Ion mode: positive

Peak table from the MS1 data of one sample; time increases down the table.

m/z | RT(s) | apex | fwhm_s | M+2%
256.904 | 687 | 1.3e1 | 2 | -
111.979 | 689 | 1.4e1 | 3 | -
580.264 | 689 | 1.2e1 | 13 | -
261.219 | 690 | 2.3e1 | 6 | -
633.179 | 690 | 1.2e1 | 7 | -
487.239 | 690 | 5.3e1 | 15 | -
143.960 | 690 | 3.2e1 | 7 | -
115.960 | 690 | 3.1e1 | 5 | -
261.215 | 690 | 2.3e1 | 9 | -
579.273 | 691 | 4.2e1 | 8 | -
140.994 | 692 | 2.4e1 | 6 | -
538.289 | 692 | 2.0e1 | 4 | -
223.983 | 692 | 1.1e1 | 5 | -
243.876 | 693 | 1.5e1 | 6 | -
259.205 | 694 | 1.1e1 | 4 | -
115.964 | 695 | 3.6e1 | 13 | -
125.964 | 695 | 1.3e1 | 3 | -
112.515 | 696 | 2.1e1 | 12 | -
140.988 | 696 | 2.0e1 | 4 | -
532.326 | 697 | 1.2e1 | 5 | -
479.286 | 697 | 3.9e1 | 6 | -
184.982 | 698 | 3.1e1 | 8 | -
469.219 | 698 | 2.2e1 | 5 | -
128.945 | 698 | 3.3e1 | 4 | -
112.957 | 698 | 1.6e1 | 4 | -
100.010 | 698 | 1.4e1 | 6 | -
335.251 | 699 | 3.9e1 | 3 | -
337.272 | 699 | 1.8e1 | 6 | -
527.229 | 700 | 2.8e1 | 4 | -
279.227 | 700 | 2.4e1 | 5 | -
140.996 | 701 | 2.4e1 | 9 | -
158.960 | 701 | 7.0e1 | 7 | -
139.985 | 701 | 4.8e1 | 22 | -
469.232 | 701 | 2.9e1 | 11 | -
261.215 | 701 | 1.6e1 | 7 | -
128.950 | 702 | 2.8e1 | 19 | -
117.955 | 702 | 1.4e1 | 12 | -
143.960 | 702 | 4.4e1 | 6 | -
101.070 | 703 | 2.3e1 | 9 | -
487.242 | 703 | 3.4e1 | 4 | -
505.240 | 703 | 1.2e1 | 4 | -
115.963 | 704 | 3.2e1 | 22 | -
469.221 | 704 | 2.8e1 | 3 | -
114.964 | 704 | 1.4e1 | 4 | -
112.515 | 705 | 2.0e1 | 19 | -
141.955 | 706 | 5.1e1 | 15 | -
337.264 | 706 | 1.7e1 | 5 | -
243.882 | 706 | 1.4e1 | 5 | -
111.516 | 707 | 3.8e1 | 22 | -
241.880 | 707 | 2.8e1 | 14 | -
140.993 | 707 | 1.8e1 | 3 | -
130.964 | 708 | 2.1e1 | 7 | -
182.958 | 708 | 2.8e1 | 6 | -
165.985 | 708 | 1.8e1 | 4 | -
112.953 | 709 | 1.2e1 | 5 | -
145.957 | 709 | 2.0e1 | 5 | -
156.987 | 709 | 1.2e1 | 4 | -
143.954 | 710 | 3.6e1 | 5 | -
158.957 | 711 | 7.2e1 | 14 | -
145.951 | 712 | 1.9e1 | 7 | -
101.068 | 712 | 1.9e1 | 6 | -
139.984 | 713 | 5.2e1 | 9 | -
140.993 | 713 | 2.3e1 | 5 | -
533.365 | 713 | 1.4e1 | 4 | -
111.971 | 713 | 1.1e1 | 5 | -
489.314 | 713 | 2.8e1 | 6 | -
528.385 | 714 | 1.4e1 | 4 | -
112.960 | 714 | 1.2e1 | 4 | -
184.980 | 715 | 4.3e1 | 9 | -
223.983 | 715 | 2.0e1 | 4 | -
243.876 | 715 | 1.5e1 | 7 | -
169.967 | 715 | 1.5e1 | 5 | -
142.987 | 715 | 1.4e1 | 7 | -
140.952 | 715 | 1.4e1 | 5 | -
490.318 | 716 | 1.5e1 | 5 | -
313.231 | 716 | 5.4e1 | 7 | -
137.964 | 716 | 1.4e1 | 4 | -
117.955 | 716 | 1.4e1 | 5 | -
110.016 | 717 | 4.5e1 | 124 | -
291.249 | 717 | 2.2e1 | 4 | -
313.227 | 718 | 6.4e1 | 5 | -
528.403 | 718 | 2.2e1 | 5 | -
158.961 | 719 | 7.4e1 | 8 | -
379.294 | 719 | 3.8e1 | 2 | -
115.962 | 719 | 3.1e1 | 18 | -
336.280 | 719 | 2.0e1 | 3 | -
100.008 | 719 | 1.7e1 | 4 | -
110.018 | 719 | 3.6e1 | 6 | -
243.880 | 720 | 1.5e1 | 5 | -
498.382 | 720 | 1.6e1 | 3 | -
327.238 | 721 | 2.5e1 | 3 | -
445.309 | 722 | 6.9e1 | 8 | -
186.963 | 722 | 4.8e1 | 5 | -
379.297 | 722 | 4.7e1 | 9 | -
371.267 | 722 | 3.6e1 | 5 | -
484.373 | 722 | 3.4e1 | 12 | -
258.883 | 722 | 1.2e1 | 4 | -
184.984 | 724 | 4.3e1 | 4 | -
489.336 | 724 | 3.0e1 | 4 | -
423.324 | 724 | 2.4e1 | 8 | -
145.955 | 724 | 2.1e1 | 10 | -
415.292 | 725 | 3.6e1 | 3 | -
327.249 | 725 | 2.5e1 | 4 | -
137.961 | 725 | 1.2e1 | 3 | -
158.958 | 726 | 7.0e1 | 13 | -
139.985 | 726 | 6.4e1 | 11 | -
143.956 | 727 | 3.9e1 | 13 | -
186.972 | 727 | 2.7e1 | 3 | -
101.064 | 727 | 1.6e1 | 5 | -
366.324 | 728 | 2.7e1 | 3 | -
533.353 | 728 | 2.4e1 | 4 | -
454.289 | 729 | 4.2e1 | 7 | -
335.268 | 729 | 7.4e1 | 7 | -
371.274 | 729 | 4.4e1 | 4 | -
241.878 | 729 | 2.1e1 | 7 | -
112.515 | 730 | 2.3e1 | 11 | -
349.294 | 730 | 1.9e1 | 5 | -
117.952 | 730 | 1.6e1 | 4 | -
138.966 | 730 | 1.5e1 | 6 | -
186.965 | 730 | 3.7e1 | 3 | -
291.251 | 730 | 1.7e1 | 5 | -
445.303 | 731 | 6.8e1 | 5 | -
111.517 | 731 | 4.6e1 | 38 | -
440.346 | 731 | 4.3e1 | 5 | -
139.988 | 731 | 5.6e1 | 3 | -
371.270 | 731 | 4.5e1 | 10 | -
144.983 | 732 | 1.1e1 | 5 | -
128.947 | 732 | 2.6e1 | 4 | -
113.009 | 732 | 2.1e1 | 4 | -
141.957 | 733 | 5.7e1 | 14 | -
153.952 | 733 | 1.4e1 | 6 | -
145.951 | 734 | 2.1e1 | 3 | -
101.072 | 734 | 1.3e1 | 5 | -
327.244 | 735 | 3.9e1 | 8 | -
140.991 | 735 | 2.5e1 | 3 | -
158.958 | 736 | 5.8e1 | 27 | -
182.961 | 736 | 4.4e1 | 4 | -
130.964 | 736 | 2.0e1 | 8 | -
497.328 | 737 | 4.3e1 | 15 | -
154.967 | 738 | 2.7e1 | 10 | -
241.880 | 738 | 2.3e1 | 6 | -
184.981 | 738 | 4.9e1 | 5 | -
126.963 | 738 | 1.4e1 | 6 | -
327.240 | 739 | 3.1e1 | 4 | -
117.957 | 739 | 1.3e1 | 6 | -
522.339 | 740 | 3.4e1 | 5 | -
130.966 | 741 | 2.0e1 | 13 | -
112.517 | 741 | 2.7e1 | 6 | -
124.962 | 741 | 1.3e1 | 2 | -
182.960 | 742 | 4.4e1 | 5 | -
113.013 | 742 | 3.0e1 | 19 | -
117.955 | 742 | 1.6e1 | 3 | -
128.949 | 742 | 2.5e1 | 10 | -
283.219 | 742 | 1.8e1 | 4 | -
111.978 | 742 | 1.1e1 | 9 | -
415.299 | 743 | 1.8e1 | 4 | -
523.345 | 743 | 1.7e1 | 11 | -
100.506 | 743 | 6.3e1 | 56 | -
101.069 | 743 | 1.9e1 | 14 | -
101.506 | 743 | 1.6e1 | 3 | -
371.279 | 744 | 2.2e1 | 6 | -
112.514 | 744 | 2.9e1 | 12 | -
125.971 | 745 | 1.4e1 | 6 | -
140.993 | 746 | 3.5e1 | 13 | -
522.343 | 747 | 4.1e1 | 7 | -
138.973 | 747 | 1.3e1 | 3 | -
141.978 | 748 | 3.3e1 | 5 | -
243.882 | 748 | 2.1e1 | 5 | -
130.961 | 749 | 2.1e1 | 6 | -
178.985 | 749 | 1.4e1 | 5 | -
473.327 | 750 | 1.3e1 | 4 | -
142.991 | 750 | 1.1e1 | 4 | -
141.953 | 751 | 4.6e1 | 5 | -
184.982 | 751 | 5.6e1 | 9 | -
140.955 | 752 | 2.3e1 | 5 | -
137.964 | 752 | 1.5e1 | 10 | -
128.956 | 752 | 1.5e1 | 5 | -
115.962 | 753 | 3.5e1 | 23 | -
186.975 | 753 | 2.5e1 | 4 | -
141.959 | 753 | 6.2e1 | 3 | -
100.009 | 753 | 1.7e1 | 5 | -
182.961 | 754 | 4.4e1 | 12 | -
117.954 | 755 | 1.7e1 | 5 | -
128.949 | 755 | 2.4e1 | 4 | -
145.955 | 755 | 2.1e1 | 4 | -
142.984 | 756 | 1.9e1 | 5 | -
165.979 | 757 | 2.1e1 | 14 | -
522.342 | 758 | 4.5e1 | 8 | -
301.134 | 758 | 3.1e1 | 7 | -
140.948 | 758 | 1.9e1 | 5 | -
241.877 | 758 | 2.6e1 | 3 | -
113.011 | 759 | 3.2e1 | 9 | -
165.984 | 759 | 2.4e1 | 14 | -
149.021 | 760 | 2.1e1 | 12 | -
125.962 | 760 | 1.5e1 | 7 | -
100.013 | 760 | 1.4e1 | 5 | -
141.961 | 761 | 6.7e1 | 4 | -
128.949 | 761 | 2.2e1 | 7 | -
138.980 | 762 | 1.4e1 | 3 | -
140.994 | 763 | 3.8e1 | 7 | -
140.953 | 763 | 2.3e1 | 5 | -
143.958 | 763 | 5.6e1 | 11 | -
223.986 | 763 | 2.8e1 | 7 | -
473.341 | 764 | 3.4e1 | 3 | -
429.308 | 764 | 3.8e1 | 5 | -
468.377 | 765 | 1.5e1 | 5 | -
142.994 | 765 | 1.3e1 | 4 | -
159.966 | 765 | 1.1e1 | 5 | -
111.518 | 766 | 5.7e1 | 50 | -
158.958 | 766 | 4.9e1 | 12 | -
112.515 | 767 | 3.1e1 | 25 | -
473.330 | 767 | 2.9e1 | 3 | -
241.879 | 767 | 2.6e1 | 6 | -
182.964 | 768 | 5.6e1 | 13 | -
113.960 | 769 | 4.4e1 | 6 | -
186.966 | 770 | 3.4e1 | 8 | -
430.318 | 770 | 1.3e1 | 4 | -
385.280 | 771 | 3.3e1 | 6 | -
137.967 | 771 | 1.5e1 | 7 | -
140.954 | 772 | 2.8e1 | 7 | -
337.261 | 772 | 1.5e1 | 5 | -
154.963 | 772 | 3.3e1 | 12 | -
385.286 | 773 | 4.4e1 | 13 | -
115.962 | 773 | 3.4e1 | 21 | -
223.982 | 774 | 2.9e1 | 5 | -
130.961 | 774 | 1.4e1 | 3 | -
110.015 | 775 | 4.6e1 | 37 | -
128.952 | 775 | 2.2e1 | 11 | -
163.984 | 775 | 1.3e1 | 7 | -
143.956 | 776 | 5.6e1 | 21 | -
182.961 | 776 | 5.6e1 | 5 | -
429.307 | 776 | 3.6e1 | 3 | -
100.009 | 777 | 1.6e1 | 16 | -
138.969 | 777 | 1.3e1 | 2 | -
117.963 | 778 | 1.4e1 | 5 | -
223.988 | 778 | 4.3e1 | 8 | -
128.951 | 778 | 1.8e1 | 6 | -
145.953 | 779 | 3.1e1 | 7 | -
341.252 | 779 | 2.6e1 | 4 | -
141.952 | 780 | 4.4e1 | 5 | -
385.282 | 780 | 3.6e1 | 7 | -
241.875 | 781 | 2.8e1 | 6 | -
140.950 | 781 | 2.5e1 | 6 | -
142.986 | 781 | 2.4e1 | 5 | -
340.353 | 781 | 1.3e1 | 8 | -
101.069 | 782 | 3.1e1 | 9 | -
165.986 | 782 | 2.5e1 | 5 | -
337.263 | 783 | 2.1e1 | 10 | -
158.962 | 783 | 3.9e1 | 5 | -
128.948 | 784 | 1.6e1 | 6 | -
473.334 | 784 | 1.2e1 | 3 | -
141.957 | 785 | 3.7e1 | 5 | -
341.261 | 785 | 3.6e1 | 17 | -
137.961 | 785 | 2.0e1 | 28 | -
165.984 | 785 | 2.0e1 | 4 | -
125.967 | 785 | 1.6e1 | 4 | -
124.954 | 785 | 1.2e1 | 4 | -
223.987 | 786 | 3.0e1 | 3 | -
143.957 | 787 | 6.8e1 | 17 | -
284.910 | 787 | 1.4e1 | 8 | -
313.900 | 787 | 1.2e1 | 3 | -
138.970 | 788 | 2.1e1 | 10 | -
182.961 | 788 | 5.9e1 | 23 | -
113.012 | 789 | 3.7e1 | 23 | -
178.982 | 789 | 1.4e1 | 6 | -
385.277 | 789 | 1.3e1 | 6 | -
223.984 | 790 | 3.3e1 | 6 | -
111.515 | 790 | 4.3e1 | 3 | -
186.974 | 790 | 4.1e1 | 11 | -
337.268 | 791 | 2.3e1 | 4 | -
138.976 | 792 | 1.3e1 | 6 | -
243.881 | 792 | 3.4e1 | 14 | -
101.072 | 793 | 2.1e1 | 3 | -
243.876 | 794 | 3.2e1 | 5 | -
101.069 | 795 | 2.1e1 | 2 | -
178.985 | 795 | 1.3e1 | 6 | -
112.516 | 795 | 3.3e1 | 28 | -
144.984 | 795 | 1.5e1 | 4 | -
158.960 | 797 | 2.9e1 | 4 | -
117.957 | 797 | 1.7e1 | 8 | -
110.016 | 798 | 3.1e1 | 28 | -
142.986 | 798 | 2.1e1 | 8 | -
195.982 | 798 | 1.4e1 | 4 | -
125.965 | 798 | 1.3e1 | 3 | -
487.345 | 799 | 2.2e1 | 4 | -
140.994 | 800 | 4.2e1 | 9 | -
113.966 | 800 | 2.4e1 | 4 | -
125.962 | 801 | 1.6e1 | 4 | -
128.948 | 801 | 1.7e1 | 5 | -
154.966 | 802 | 2.7e1 | 6 | -
165.984 | 802 | 2.5e1 | 8 | -
112.513 | 803 | 3.1e1 | 13 | -
113.962 | 803 | 3.4e1 | 9 | -
101.070 | 803 | 2.9e1 | 6 | -
337.277 | 803 | 1.3e1 | 5 | -
184.981 | 804 | 6.9e1 | 18 | -
243.884 | 805 | 4.2e1 | 7 | -
186.974 | 805 | 4.6e1 | 7 | -
223.985 | 805 | 4.4e1 | 12 | -
243.879 | 805 | 4.3e1 | 5 | -
487.350 | 806 | 1.6e1 | 4 | -
115.961 | 806 | 3.8e1 | 2 | -
125.962 | 806 | 2.1e1 | 2 | -
284.904 | 806 | 1.6e1 | 4 | -
443.318 | 807 | 2.0e1 | 5 | -
158.958 | 807 | 3.5e1 | 7 | -
158.961 | 808 | 3.1e1 | 7 | -
128.951 | 808 | 1.5e1 | 7 | -
138.969 | 809 | 1.8e1 | 10 | -
101.009 | 809 | 1.4e1 | 13 | -
141.982 | 810 | 4.2e1 | 11 | -
145.953 | 810 | 2.3e1 | 8 | -
140.950 | 810 | 1.5e1 | 3 | -
142.990 | 811 | 2.4e1 | 5 | -
101.069 | 811 | 2.6e1 | 16 | -
125.965 | 812 | 1.2e1 | 4 | -
186.977 | 813 | 4.3e1 | 4 | -
113.965 | 813 | 2.4e1 | 5 | -
443.321 | 813 | 2.1e1 | 7 | -
145.956 | 814 | 2.7e1 | 3 | -
184.979 | 814 | 6.9e1 | 3 | -
223.983 | 814 | 4.0e1 | 12 | -
465.246 | 814 | 2.6e1 | 3 | -
137.963 | 814 | 2.1e1 | 9 | -
241.879 | 815 | 3.1e1 | 8 | -
101.505 | 815 | 1.7e1 | 4 | -
165.985 | 816 | 2.4e1 | 4 | -
112.516 | 816 | 3.4e1 | 3 | -
144.974 | 816 | 2.0e1 | 4 | -
113.963 | 817 | 2.3e1 | 11 | -
100.010 | 818 | 2.1e1 | 41 | -
182.962 | 818 | 6.3e1 | 13 | -
178.989 | 818 | 1.5e1 | 5 | -
505.244 | 819 | 4.5e1 | 12 | -
443.330 | 819 | 1.4e1 | 4 | -
156.987 | 819 | 1.4e1 | 5 | -
101.505 | 820 | 1.7e1 | 8 | -
438.395 | 820 | 1.3e1 | 5 | -
465.250 | 821 | 2.7e1 | 5 | -
144.982 | 821 | 1.7e1 | 4 | -
312.256 | 821 | 1.9e1 | 11 | -
183.956 | 822 | 1.4e1 | 4 | -
101.005 | 822 | 1.2e1 | 6 | -
138.969 | 822 | 1.7e1 | 9 | -
548.508 | 822 | 1.3e1 | 4 | -
399.296 | 823 | 1.3e1 | 4 | -
158.959 | 823 | 3.0e1 | 10 | -
284.906 | 823 | 1.8e1 | 7 | -
154.966 | 824 | 2.8e1 | 23 | -
137.966 | 824 | 1.6e1 | 4 | -
165.984 | 824 | 2.7e1 | 10 | -
505.239 | 825 | 5.1e1 | 13 | -
186.971 | 825 | 3.5e1 | 4 | -
125.970 | 825 | 1.5e1 | 4 | -
142.988 | 826 | 2.3e1 | 15 | -
241.884 | 826 | 2.2e1 | 5 | -
466.430 | 826 | 1.2e1 | 4 | -
580.582 | 826 | 1.1e1 | 4 | -
186.976 | 827 | 3.9e1 | 23 | -
447.239 | 827 | 2.5e1 | 11 | -
100.008 | 827 | 2.0e1 | 6 | -
117.959 | 827 | 1.7e1 | 10 | -
114.013 | 827 | 1.3e1 | 9 | -
443.323 | 827 | 2.5e1 | 3 | -
158.961 | 828 | 2.4e1 | 5 | -
223.982 | 828 | 4.5e1 | 5 | -
465.256 | 828 | 3.4e1 | 3 | -
552.532 | 829 | 1.3e1 | 7 | -
478.440 | 829 | 1.2e1 | 5 | -
113.965 | 829 | 2.1e1 | 5 | -
256.909 | 829 | 1.6e1 | 4 | -
115.963 | 830 | 2.9e1 | 6 | -
429.298 | 830 | 1.5e1 | 5 | -
101.006 | 830 | 1.2e1 | 6 | -
101.069 | 830 | 2.9e1 | 9 | -
494.460 | 831 | 1.2e1 | 3 | -
137.964 | 832 | 1.9e1 | 5 | -
483.266 | 832 | 1.5e1 | 3 | -
578.561 | 832 | 1.2e1 | 3 | -
454.428 | 832 | 1.2e1 | 5 | -
113.013 | 832 | 4.0e1 | 44 | -
256.904 | 832 | 1.5e1 | 3 | -
125.969 | 832 | 1.4e1 | 2 | -
158.960 | 833 | 2.2e1 | 9 | -
576.542 | 833 | 1.2e1 | 2 | -
223.987 | 834 | 5.4e1 | 6 | -
447.235 | 834 | 2.3e1 | 11 | -
113.959 | 834 | 1.7e1 | 6 | -
291.882 | 835 | 1.5e1 | 4 | -
504.436 | 835 | 1.2e1 | 3 | -
538.515 | 835 | 1.6e1 | 5 | -
385.282 | 835 | 1.4e1 | 4 | -
578.548 | 835 | 1.4e1 | 4 | -
539.186 | 836 | 1.9e1 | 4 | -
443.324 | 836 | 2.1e1 | 4 | -
245.873 | 836 | 2.0e1 | 4 | -
183.958 | 836 | 1.4e1 | 7 | -
632.594 | 836 | 1.2e1 | 5 | -
182.960 | 837 | 7.1e1 | 14 | -
524.509 | 837 | 1.1e1 | 4 | -
